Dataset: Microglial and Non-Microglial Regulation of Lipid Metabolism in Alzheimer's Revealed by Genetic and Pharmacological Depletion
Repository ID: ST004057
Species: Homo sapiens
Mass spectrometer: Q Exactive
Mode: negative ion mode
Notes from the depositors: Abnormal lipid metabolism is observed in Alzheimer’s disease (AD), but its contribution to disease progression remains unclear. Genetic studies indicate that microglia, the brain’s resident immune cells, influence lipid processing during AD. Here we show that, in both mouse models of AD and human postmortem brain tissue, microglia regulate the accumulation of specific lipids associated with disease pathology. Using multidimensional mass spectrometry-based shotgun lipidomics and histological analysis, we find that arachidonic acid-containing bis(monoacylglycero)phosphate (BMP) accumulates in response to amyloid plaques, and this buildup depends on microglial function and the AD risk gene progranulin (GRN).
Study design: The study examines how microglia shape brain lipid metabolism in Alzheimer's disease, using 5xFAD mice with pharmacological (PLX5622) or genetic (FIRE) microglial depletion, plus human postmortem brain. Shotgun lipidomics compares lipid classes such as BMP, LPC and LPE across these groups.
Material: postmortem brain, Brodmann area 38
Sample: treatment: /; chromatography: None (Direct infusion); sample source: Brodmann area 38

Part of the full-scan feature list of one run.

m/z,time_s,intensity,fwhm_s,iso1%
753.011,71,1.9e5,4,-
880.506,71,1.9e5,3,-
600.489,71,1.9e5,9,-
819.530,71,1.7e5,6,-
593.366,75,1.7e5,4,-
846.542,76,2.8e5,13,-
838.584,76,2.7e5,13,-
712.981,76,4.3e5,8,-
619.410,77,3.2e6,13,-
834.555,77,1.1e6,13,60
727.502,77,7.2e5,7,62
810.556,77,4.7e5,11,-
795.511,77,3.9e5,13,-
859.524,77,3.6e5,9,-
747.472,77,3.1e5,3,-
818.575,77,3.1e5,6,-
934.656,77,3.0e5,9,-
760.480,77,2.7e5,5,-
699.471,77,2.6e5,2,85
788.499,77,2.5e5,16,-
576.442,77,2.3e5,4,-
889.568,77,2.2e5,3,-
821.526,77,2.1e5,5,-
594.374,77,2.0e5,5,-
710.463,77,1.8e5,6,-
808.506,77,9.1e5,11,-
820.505,77,7.8e5,11,-
911.557,77,4.4e5,10,-
746.481,77,4.1e5,12,-
874.600,77,3.5e5,7,-
586.492,77,2.8e5,7,-
902.595,77,2.8e5,6,-
796.505,77,2.6e5,6,-
771.511,77,2.4e5,13,-
678.459,77,2.1e5,13,-
734.464,77,2.0e5,3,94
722.446,77,1.8e5,7,-
618.373,77,1.8e5,6,-
683.587,80,2.2e5,3,-
834.480,84,2.3e5,19,-
788.573,84,2.2e5,11,-
887.548,85,4.1e6,22,17
832.542,85,1.8e6,28,-
737.989,85,1.2e6,3,-
759.530,85,6.4e5,7,-
682.584,85,5.3e5,5,-
713.989,85,4.9e5,3,-
735.973,85,3.9e5,4,-
728.506,85,3.2e5,3,-
740.506,85,3.0e5,3,-
606.374,85,2.8e5,7,-
758.491,85,2.1e5,7,-
793.550,85,1.9e5,7,-
700.981,85,1.8e5,3,-
607.467,85,1.8e5,4,-
722.966,85,1.8e5,3,-
749.524,85,1.8e5,6,-
619.911,85,2.3e6,7,39
734.966,88,2.5e5,3,-
699.471,88,2.3e5,5,-
788.574,88,2.2e5,7,-
827.557,88,2.1e5,15,-
700.477,88,2.0e5,3,54
607.381,88,2.0e5,3,-
722.464,88,1.8e5,4,-
730.496,88,1.7e5,3,-
617.366,88,1.7e5,3,-
888.557,93,6.2e5,7,-
826.546,93,3.9e5,16,-
602.504,93,3.5e5,8,-
711.431,93,2.0e5,6,-
749.525,93,2.4e5,12,-
577.436,93,1.7e5,4,-
761.509,94,6.9e5,24,-
748.480,95,8.0e5,6,-
761.989,95,5.5e5,12,104
810.556,95,4.8e5,16,-
830.527,95,4.6e5,8,-
879.599,95,4.2e5,16,-
760.981,95,3.9e5,4,-
834.480,95,3.0e5,9,-
788.499,95,2.9e5,11,37
594.875,95,2.0e5,16,-
771.529,95,1.9e5,4,-
765.518,95,1.9e5,3,-
722.507,95,1.8e5,5,-
735.472,96,5.2e5,11,-
854.574,96,1.8e5,14,-
953.831,96,1.7e5,3,-
789.540,96,2.2e7,29,-
838.551,96,1.4e7,29,-
888.615,96,1.0e7,28,54
810.521,96,7.5e6,40,51
778.507,96,7.1e6,28,48
812.537,96,5.0e6,40,-
904.610,96,3.7e6,29,-
916.646,96,2.5e6,29,-
907.629,96,2.2e6,26,-
840.564,96,1.9e6,15,-
903.634,96,1.8e6,26,-
849.539,96,1.7e6,28,-
737.487,96,1.6e6,26,-
892.610,96,1.6e6,19,62
852.568,96,1.4e6,26,-
817.572,96,1.4e6,19,-
749.487,96,1.2e6,19,-
886.599,96,1.1e6,19,61
725.487,96,1.1e6,11,-
736.479,96,9.6e5,29,-
864.565,96,9.0e5,26,-
933.644,96,8.3e5,8,-
727.502,96,7.9e5,19,69
713.487,96,6.6e5,11,-
914.630,96,6.3e5,9,-
740.004,96,6.3e5,9,31
878.595,96,6.3e5,8,-
804.510,96,5.6e5,8,-
809.510,96,5.5e5,37,-
752.004,96,4.3e5,9,-
798.530,96,3.8e5,12,-
746.481,96,3.7e5,27,-
573.307,96,3.5e5,5,-
877.620,96,3.5e5,8,-
871.526,96,3.4e5,6,-
760.480,96,2.7e5,8,-
819.511,96,2.6e5,10,-
878.489,96,2.2e5,6,-
768.524,96,2.2e5,4,-
688.476,96,2.2e5,8,-
828.569,96,2.2e5,10,-
559.467,96,2.1e5,8,-
856.504,96,1.9e5,6,-
678.459,96,1.9e5,7,-
860.584,96,1.8e5,12,-
714.493,99,3.0e5,31,-
726.997,104,1.1e6,7,-
724.981,104,9.1e5,13,-
904.646,104,8.6e5,26,-
736.981,104,8.3e5,10,-
761.487,104,4.8e5,7,-
900.615,104,4.4e5,10,-
711.973,104,3.5e5,14,-
620.914,104,3.4e5,7,-
722.464,104,2.7e5,2,73
773.487,104,2.0e5,7,-
595.381,104,1.9e5,13,-
826.549,105,3.6e5,27,-
834.521,105,5.3e7,40,55
788.537,105,4.9e7,29,-
886.544,105,1.4e7,29,-
839.555,105,6.5e6,29,-
902.631,105,3.3e6,26,-
816.569,105,2.5e6,26,-
836.570,105,2.0e6,26,50
905.613,105,1.9e6,19,-
747.511,105,1.7e6,19,-
738.997,105,1.6e6,7,-
917.650,105,1.6e6,19,-
918.625,105,1.1e6,19,-
920.641,105,1.1e6,26,-
891.635,105,1.0e6,10,-
785.546,105,9.1e5,28,-
774.521,105,8.0e5,10,-
853.571,105,7.7e5,28,-
905.649,105,4.6e5,7,-
915.634,105,4.1e5,8,-
769.495,105,3.9e5,10,-
805.513,105,3.2e5,10,-
818.526,105,3.0e5,29,-
585.483,105,2.6e5,19,-
606.875,105,2.3e5,9,51
678.398,105,2.3e5,19,-
806.491,105,2.2e5,4,-
607.467,105,2.1e5,10,51
710.965,105,2.0e5,5,-
850.551,106,8.7e5,19,-
862.551,106,6.1e5,26,-
908.633,106,5.7e5,10,-
910.545,106,3.9e5,19,-
711.471,106,3.9e5,10,-
587.499,106,3.3e5,18,-
763.502,106,2.5e5,7,-
868.595,106,2.3e5,35,-
752.507,106,2.3e5,7,-
847.524,106,2.0e5,7,-
734.965,106,1.8e5,4,-
747.973,106,2.9e5,7,-
822.556,106,2.9e5,12,-
745.495,106,2.8e5,8,-
714.996,106,2.4e5,7,-
567.530,106,2.3e5,7,45
922.648,106,2.0e5,9,-
875.603,107,2.5e5,7,-
594.374,107,2.1e5,14,-
866.583,108,1.5e6,28,-
750.493,108,1.3e6,39,-
596.466,108,3.0e5,22,-
701.506,108,2.2e5,18,-
781.512,108,2.0e5,19,-
770.499,108,1.7e5,6,-
